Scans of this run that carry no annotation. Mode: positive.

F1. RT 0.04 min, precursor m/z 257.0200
**high (33-100%)** 111.089
**mid (8-33%)** 115.979 140.068 189.032
**low (0-8%)** 104.899 161.039 257.018

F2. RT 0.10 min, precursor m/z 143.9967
**high (33-100%)** 84.960
**mid (8-33%)** 97.008 102.970 120.023 122.019
**low (0-8%)** 102.948 120.981 121.966

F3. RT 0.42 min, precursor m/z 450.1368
**high (33-100%)** 450.137
**mid (8-33%)** 70.066 72.081 84.081 86.097 110.071 129.103 198.777
**low (0-8%)** 52.976 64.907 74.061 102.055 257.043

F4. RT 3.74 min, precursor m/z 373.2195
**high (33-100%)** 373.220
**mid (8-33%)** 115.037 281.172
**low (0-8%)** 64.085

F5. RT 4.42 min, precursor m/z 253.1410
**high (33-100%)** 253.141
**low (0-8%)** 52.010 98.878 163.829

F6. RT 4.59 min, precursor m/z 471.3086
**high (33-100%)** 431.277 471.309
**low (0-8%)** 340.964 409.224

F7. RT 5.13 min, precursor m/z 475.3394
**high (33-100%)** 475.340
**mid (8-33%)** 82.945
**low (0-8%)** 80.948 173.078

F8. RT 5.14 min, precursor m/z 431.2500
**high (33-100%)** 431.245
**mid (8-33%)** 81.070 99.994 214.882 345.238 395.231 413.228 414.237
**low (0-8%)** 57.890 62.003 67.055 315.083

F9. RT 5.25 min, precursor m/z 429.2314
**high (33-100%)** 429.232
**mid (8-33%)** 57.516 59.775 76.698 85.358 93.470 95.640 98.026 102.798 150.252

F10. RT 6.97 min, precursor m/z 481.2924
**high (33-100%)** 481.292
**mid (8-33%)** 345.238
**low (0-8%)** 62.912 86.997 260.151

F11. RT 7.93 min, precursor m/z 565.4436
**high (33-100%)** 565.443
**mid (8-33%)** 293.209 295.226
**low (0-8%)** 466.977 522.218

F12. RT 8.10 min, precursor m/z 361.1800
**high (33-100%)** 361.183
**mid (8-33%)** 72.937 90.948 91.054 279.772
**low (0-8%)** 58.066 62.911 132.083 180.921 203.932 262.810

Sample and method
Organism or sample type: Rattus
Acquired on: Q Exactive
Preparation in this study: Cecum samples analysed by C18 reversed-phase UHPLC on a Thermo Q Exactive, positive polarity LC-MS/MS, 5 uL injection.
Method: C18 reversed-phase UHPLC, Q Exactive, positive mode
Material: cecum
Data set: SEED - Rat Cecum
